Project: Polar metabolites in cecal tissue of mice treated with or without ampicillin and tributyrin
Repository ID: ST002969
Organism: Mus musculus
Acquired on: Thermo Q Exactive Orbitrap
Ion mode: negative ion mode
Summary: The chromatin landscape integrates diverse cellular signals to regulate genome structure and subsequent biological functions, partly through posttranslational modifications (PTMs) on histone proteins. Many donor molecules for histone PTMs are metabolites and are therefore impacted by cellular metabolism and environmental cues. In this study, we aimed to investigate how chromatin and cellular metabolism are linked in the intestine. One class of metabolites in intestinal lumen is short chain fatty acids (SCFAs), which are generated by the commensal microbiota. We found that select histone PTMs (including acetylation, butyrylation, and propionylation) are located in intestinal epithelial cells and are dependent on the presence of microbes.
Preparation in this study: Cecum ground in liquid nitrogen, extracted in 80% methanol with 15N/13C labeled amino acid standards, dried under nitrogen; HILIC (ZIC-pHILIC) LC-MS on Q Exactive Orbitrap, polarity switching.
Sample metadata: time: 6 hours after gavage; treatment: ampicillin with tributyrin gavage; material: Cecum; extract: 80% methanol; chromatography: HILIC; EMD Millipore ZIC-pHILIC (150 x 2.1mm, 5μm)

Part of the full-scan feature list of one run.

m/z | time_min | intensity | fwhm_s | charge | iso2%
195.051 | 19.64 | 2.1e5 | 33 | - | -
173.009 | 19.64 | 1.4e5 | 35 | - | -
124.007 | 19.64 | 7.4e4 | 47 | - | -
129.019 | 19.68 | 3.0e5 | 25 | 1 | -
106.041 | 19.68 | 1.6e5 | 17 | - | -
85.030 | 19.68 | 9.7e4 | 27 | - | -
99.009 | 19.68 | 6.1e4 | 235 | - | -
579.028 | 19.68 | 5.4e5 | 15 | 1 | 7
601.011 | 19.68 | 5.9e4 | 19 | 1 | -
147.030 | 19.74 | 1.5e5 | 51 | - | -
133.014 | 19.74 | 1.0e5 | 102 | - | -
175.025 | 19.74 | 8.4e4 | 49 | - | -
323.146 | 19.74 | 7.9e4 | 19 | - | -
72.995 | 19.77 | 1.1e5 | 8 | - | -
60.009 | 19.77 | 8.2e4 | 67 | - | -
306.077 | 19.77 | 6.6e4 | 224 | - | -
97.012 | 19.84 | 9.3e4 | 29 | - | -
90.028 | 19.93 | 1.6e5 | 20 | - | -
118.051 | 19.97 | 1.3e5 | 10 | - | -
240.871 | 19.97 | 6.3e4 | 25 | - | -
78.959 | 20.07 | 2.3e5 | 288 | - | -
72.995 | 20.07 | 9.0e4 | 29 | - | -
254.926 | 20.07 | 7.8e4 | 148 | - | -
164.960 | 20.26 | 1.4e5 | 18 | - | -
103.999 | 20.30 | 1.2e5 | 65 | - | -
112.052 | 20.33 | 2.8e5 | 18 | - | -
147.030 | 20.33 | 9.2e4 | 180 | - | -
611.146 | 20.33 | 1.3e5 | 8 | 1 | 13
90.028 | 20.36 | 1.5e5 | 12 | - | -
104.036 | 20.36 | 9.8e4 | 46 | - | -
88.041 | 20.39 | 1.3e5 | 248 | - | -
121.030 | 20.43 | 9.7e4 | 47 | - | -
72.995 | 20.46 | 7.3e4 | 12 | - | -
118.051 | 20.53 | 1.3e5 | 30 | - | -
117.929 | 20.56 | 1.9e5 | 103 | - | -
150.983 | 20.56 | 1.1e5 | 55 | - | -
114.934 | 20.59 | 8.2e4 | 119 | - | -
134.895 | 20.59 | 6.9e4 | 69 | - | -
103.999 | 20.63 | 1.1e5 | 181 | - | -
194.906 | 20.66 | 5.0e5 | 107 | - | -
84.009 | 20.66 | 3.8e5 | 460 | - | -
118.051 | 20.66 | 1.3e5 | 26 | - | -
72.995 | 20.66 | 7.1e4 | 12 | - | -
90.028 | 20.72 | 1.4e5 | 16 | - | -
103.040 | 20.72 | 1.2e5 | 28 | - | -
129.019 | 20.76 | 1.1e5 | 248 | - | -
72.995 | 20.76 | 7.4e4 | 10 | - | -
195.906 | 20.79 | 8.0e4 | 97 | - | -
112.052 | 20.92 | 2.6e5 | 20 | - | -
121.030 | 20.92 | 9.6e4 | 20 | - | -
164.957 | 20.96 | 2.2e5 | 325 | - | -
62.997 | 20.96 | 1.4e5 | 38 | - | -
118.051 | 21.05 | 1.2e5 | 8 | - | -
94.981 | 21.05 | 1.1e5 | 311 | - | -
112.052 | 21.09 | 2.4e5 | 12 | - | -
122.988 | 21.12 | 5.9e4 | 99 | - | -
106.041 | 21.19 | 1.7e5 | 6 | - | -
107.036 | 21.19 | 6.0e4 | 8 | - | -
118.051 | 21.22 | 1.2e5 | 18 | 1 | -
115.040 | 21.22 | 8.6e4 | 123 | - | -
72.995 | 21.22 | 7.4e4 | 18 | - | -
505.979 | 21.23 | 1.2e5 | 18 | 1 | -
165.019 | 21.25 | 1.5e5 | 452 | - | -
127.015 | 21.25 | 6.4e4 | 99 | - | -
112.052 | 21.35 | 2.4e5 | 14 | - | -
106.041 | 21.39 | 9.0e4 | 12 | - | -
196.976 | 21.42 | 8.9e4 | 18 | - | -
124.007 | 21.48 | 3.1e5 | 8 | - | -
118.051 | 21.48 | 1.4e5 | 14 | - | -
133.014 | 21.48 | 9.7e4 | 79 | - | -
172.958 | 21.48 | 6.4e4 | 300 | - | -
96.960 | 21.48 | 6.2e4 | 183 | - | -
112.052 | 21.52 | 2.1e5 | 10 | - | -
72.995 | 21.52 | 7.8e4 | 16 | - | -
112.937 | 21.68 | 2.0e5 | 20 | - | -
111.009 | 21.68 | 6.3e4 | 14 | - | -
143.916 | 21.72 | 2.6e5 | 8 | - | -
104.035 | 21.72 | 9.5e4 | 75 | - | -
72.995 | 21.78 | 7.3e4 | 20 | - | -
118.051 | 21.95 | 1.3e5 | 24 | - | -
126.031 | 21.98 | 1.7e5 | 280 | - | -
83.025 | 22.05 | 1.4e5 | 184 | - | -
72.995 | 22.05 | 6.9e4 | 12 | - | -
90.028 | 22.08 | 1.5e5 | 145 | - | -
130.984 | 22.08 | 8.6e4 | 164 | - | -
128.960 | 22.11 | 1.9e5 | 318 | - | -
62.997 | 22.25 | 1.4e5 | 75 | - | -
106.041 | 22.28 | 2.6e5 | 8 | - | -
107.036 | 22.28 | 9.0e4 | 8 | - | -
72.995 | 22.28 | 7.2e4 | 18 | - | -
115.040 | 22.41 | 7.5e4 | 18 | - | -
145.062 | 22.58 | 6.6e4 | 324 | - | -
112.052 | 22.61 | 1.9e5 | 6 | - | -
103.040 | 22.64 | 1.2e5 | 113 | - | -
130.984 | 22.64 | 9.6e4 | 38 | - | -
115.040 | 22.64 | 8.4e4 | 60 | - | -
72.995 | 22.64 | 6.8e4 | 26 | - | -
118.051 | 22.68 | 1.4e5 | 12 | - | -
104.036 | 22.77 | 9.1e4 | 175 | - | -
62.997 | 22.94 | 1.4e5 | 48 | - | -
106.041 | 22.97 | 2.0e5 | 8 | - | -
107.036 | 22.97 | 7.7e4 | 8 | - | -
103.040 | 23.04 | 1.1e5 | 22 | - | -
72.996 | 23.04 | 6.4e4 | 10 | - | -
106.041 | 23.30 | 2.0e5 | 8 | - | -
121.030 | 23.37 | 8.3e4 | 12 | - | -
72.996 | 23.53 | 6.5e4 | 14 | - | -
112.052 | 23.63 | 1.8e5 | 10 | - | -
115.040 | 23.63 | 8.2e4 | 34 | - | -
103.999 | 23.67 | 6.9e4 | 12 | - | -
117.929 | 23.77 | 8.5e4 | 12 | - | -
112.052 | 23.90 | 1.9e5 | 20 | - | -
72.996 | 23.90 | 6.7e4 | 24 | - | -
226.966 | 23.93 | 1.1e5 | 403 | - | -
117.929 | 24.00 | 8.6e4 | 12 | - | -
88.041 | 24.03 | 1.0e5 | 129 | - | -
107.036 | 24.03 | 6.5e4 | 12 | - | -
118.051 | 24.07 | 1.3e5 | 56 | - | -
116.035 | 24.07 | 7.1e4 | 133 | - | -
72.995 | 24.07 | 6.4e4 | 10 | - | -
112.052 | 24.10 | 1.9e5 | 12 | - | -
122.988 | 24.10 | 1.0e5 | 163 | - | -
90.028 | 24.16 | 1.5e5 | 58 | - | -
72.995 | 24.30 | 6.6e4 | 12 | - | -
118.051 | 24.33 | 1.4e5 | 44 | - | -
78.959 | 24.33 | 1.2e5 | 97 | - | -
160.976 | 24.33 | 9.5e4 | 403 | - | -
117.929 | 24.63 | 7.9e4 | 60 | - | -
112.052 | 24.70 | 1.7e5 | 24 | - | -
127.015 | 24.70 | 6.9e4 | 231 | - | -
112.052 | 24.79 | 1.7e5 | 6 | - | -
72.995 | 24.83 | 6.5e4 | 24 | - | -
106.041 | 24.99 | 1.6e5 | 16 | - | -
112.052 | 25.03 | 1.8e5 | 18 | - | -
90.028 | 25.03 | 1.5e5 | 173 | - | -
130.984 | 25.03 | 9.9e4 | 58 | - | -
256.086 | 25.06 | 7.5e4 | 528 | - | -
116.035 | 25.09 | 7.9e4 | 123 | - | -
118.051 | 25.13 | 1.4e5 | 18 | - | -
104.035 | 25.19 | 9.5e4 | 42 | - | -
130.984 | 25.26 | 1.1e5 | 107 | - | -
72.996 | 25.26 | 6.4e4 | 22 | - | -
112.052 | 25.29 | 1.9e5 | 8 | - | -
118.051 | 25.29 | 1.4e5 | 20 | - | -
145.062 | 25.29 | 7.0e4 | 147 | - | -
146.961 | 25.36 | 7.9e4 | 393 | - | -
117.929 | 25.39 | 7.2e4 | 54 | - | -
174.956 | 25.42 | 2.1e5 | 364 | - | -
72.996 | 25.42 | 6.7e4 | 14 | - | -
112.052 | 25.46 | 1.8e5 | 8 | - | -
121.030 | 25.52 | 9.4e4 | 287 | - | -
130.051 | 25.56 | 7.2e4 | 284 | - | -
103.040 | 25.59 | 1.3e5 | 141 | - | -
106.041 | 25.62 | 1.3e5 | 34 | - | -
115.040 | 25.69 | 7.9e4 | 103 | - | -
101.025 | 25.79 | 2.1e5 | 221 | - | -
72.996 | 25.89 | 6.3e4 | 8 | - | -
118.051 | 25.92 | 1.5e5 | 26 | - | -
206.973 | 25.96 | 1.3e5 | 215 | - | -
122.988 | 25.96 | 1.2e5 | 121 | - | -
78.959 | 25.99 | 9.6e4 | 28 | - | -
106.041 | 26.05 | 2.2e5 | 16 | - | -
107.036 | 26.05 | 8.0e4 | 10 | - | -
127.015 | 26.05 | 6.6e4 | 28 | - | -
178.978 | 26.09 | 4.5e5 | 272 | - | -
72.996 | 26.25 | 6.2e4 | 14 | - | -
122.025 | 26.45 | 1.1e5 | 109 | - | -
78.959 | 26.49 | 9.4e4 | 52 | - | -
115.040 | 26.55 | 7.8e4 | 64 | - | -
118.051 | 26.58 | 1.1e5 | 12 | - | -
126.031 | 26.62 | 1.5e5 | 62 | - | -
104.036 | 26.62 | 8.2e4 | 44 | - | -
100.004 | 26.62 | 6.6e4 | 515 | - | -
72.996 | 26.62 | 6.1e4 | 20 | - | -
146.046 | 26.62 | 6.0e4 | 508 | - | -
143.916 | 26.65 | 7.5e4 | 50 | - | -
127.015 | 26.65 | 7.0e4 | 68 | - | -
122.988 | 26.72 | 1.3e5 | 58 | - | -
150.983 | 26.75 | 3.1e5 | 284 | - | -
94.993 | 26.78 | 6.2e4 | 296 | - | -
123.902 | 26.88 | 6.3e4 | 377 | - | -
82.041 | 26.92 | 4.8e5 | 879 | - | -
338.197 | 26.95 | 6.4e4 | 18 | 1 | -
123.902 | 27.05 | 9.0e4 | 12 | - | -
90.010 | 27.22 | 8.6e4 | 22 | - | -
123.902 | 27.38 | 1.1e5 | 74 | - | -
112.052 | 27.42 | 3.6e5 | 40 | - | -
61.008 | 27.42 | 6.5e4 | 6 | - | -
112.052 | 27.52 | 3.8e5 | 10 | - | -
61.008 | 27.52 | 6.8e4 | 8 | - | -
72.996 | 27.55 | 8.1e4 | 28 | - | -
61.009 | 27.58 | 6.1e4 | 6 | - | -
114.936 | 27.62 | 7.0e4 | 36 | - | -
102.056 | 27.62 | 6.3e4 | 28 | - | -
172.958 | 27.65 | 8.0e4 | 103 | - | -
145.052 | 27.68 | 1.2e5 | 8 | - | -
60.977 | 27.72 | 8.5e4 | 46 | - | -
126.031 | 27.75 | 9.6e4 | 20 | - | -
61.008 | 27.88 | 8.5e4 | 6 | - | -
114.936 | 27.95 | 8.7e4 | 28 | - | -
